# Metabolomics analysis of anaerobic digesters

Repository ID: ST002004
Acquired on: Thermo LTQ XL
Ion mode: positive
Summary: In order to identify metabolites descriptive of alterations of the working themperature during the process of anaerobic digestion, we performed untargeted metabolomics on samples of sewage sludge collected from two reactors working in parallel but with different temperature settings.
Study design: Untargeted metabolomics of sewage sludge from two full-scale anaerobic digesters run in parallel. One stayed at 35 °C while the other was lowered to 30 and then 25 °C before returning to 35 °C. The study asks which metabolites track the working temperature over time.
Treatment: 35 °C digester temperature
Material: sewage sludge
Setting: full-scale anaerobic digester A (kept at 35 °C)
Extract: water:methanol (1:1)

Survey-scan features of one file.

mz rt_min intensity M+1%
161.107 7.95 3.7e4 -
367.230 7.95 3.0e4 -
144.080 7.95 2.1e4 -
370.735 7.95 2.0e4 -
712.432 7.95 1.7e4 -
337.212 7.95 1.4e4 -
171.068 7.95 9.2e3 -
165.109 7.96 2.8e5 -
740.463 7.96 5.8e4 33
88.075 7.98 1.7e5 -
344.254 7.98 3.1e4 -
370.179 7.98 2.1e4 -
144.981 7.98 2.1e4 -
178.133 7.98 1.8e4 -
247.144 7.98 1.6e4 -
196.952 7.98 1.0e4 -
83.060 7.98 9.1e3 -
325.072 7.99 2.3e4 -
379.750 8.01 1.9e4 -
356.352 8.01 8.2e3 -
120.966 8.02 1.9e4 -
112.895 8.02 8.4e3 -
192.141 8.04 5.7e4 -
60.044 8.05 3.1e5 -
79.989 8.05 2.5e5 -
212.086 8.05 2.2e4 -
150.094 8.05 1.9e4 -
326.067 8.05 1.9e4 -
88.075 8.07 1.3e5 -
369.727 8.08 1.0e4 -
95.024 8.08 8.2e3 -
401.261 8.10 1.1e5 37
286.120 8.10 4.4e4 -
286.108 8.10 4.1e4 -
411.726 8.10 2.9e4 -
265.154 8.10 2.6e4 -
392.747 8.10 2.4e4 49
784.490 8.10 2.0e4 61
288.117 8.10 1.9e4 -
102.074 8.10 1.7e4 -
101.072 8.10 1.2e4 -
300.289 8.10 8.9e3 -
178.125 8.11 2.7e4 -
232.190 8.11 1.4e4 -
302.304 8.11 1.1e4 -
114.091 8.12 2.6e4 -
295.165 8.12 2.3e4 -
387.246 8.12 1.6e4 -
160.108 8.12 1.3e4 -
326.067 8.12 1.3e4 -
378.241 8.12 1.2e4 -
263.142 8.14 3.1e4 -
207.159 8.14 1.7e4 -
124.086 8.14 1.2e4 -
329.152 8.14 1.1e4 -
756.458 8.14 1.1e4 -
267.133 8.14 9.4e3 -
64.015 8.15 2.0e5 -
333.041 8.15 1.7e4 -
120.966 8.15 1.4e4 -
414.761 8.15 1.3e4 -
366.202 8.15 1.3e4 -
246.189 8.17 2.4e4 -
196.917 8.17 1.1e4 -
199.001 8.17 1.0e4 -
436.217 8.17 9.8e3 -
267.169 8.18 2.8e4 -
146.093 8.18 2.5e4 -
425.752 8.18 1.5e4 -
164.126 8.18 1.4e4 -
164.094 8.18 1.0e4 -
306.263 8.18 1.0e4 -
334.274 8.20 2.2e4 -
165.107 8.20 1.9e4 -
180.137 8.20 1.7e4 -
475.325 8.20 1.3e4 -
384.082 8.20 1.2e4 -
309.098 8.20 1.1e4 -
391.283 8.20 1.0e4 -
429.306 8.20 8.6e3 -
245.186 8.21 2.5e5 -
453.342 8.21 2.0e5 57
423.274 8.21 1.0e5 44
464.334 8.21 2.4e4 53
483.311 8.21 2.1e4 -
409.761 8.21 2.0e4 -
167.110 8.21 1.6e4 -
530.292 8.21 1.1e4 -
269.101 8.21 8.8e3 -
433.739 8.23 3.4e4 71
400.254 8.23 1.8e4 -
412.779 8.23 1.1e4 -
474.312 8.23 8.4e3 -
97.076 8.24 9.0e3 -
358.367 8.24 9.0e3 -
288.117 8.26 2.4e4 -
138.091 8.26 1.9e4 -
419.723 8.26 1.4e4 -
293.128 8.26 9.8e3 -
77.004 8.26 9.0e3 -
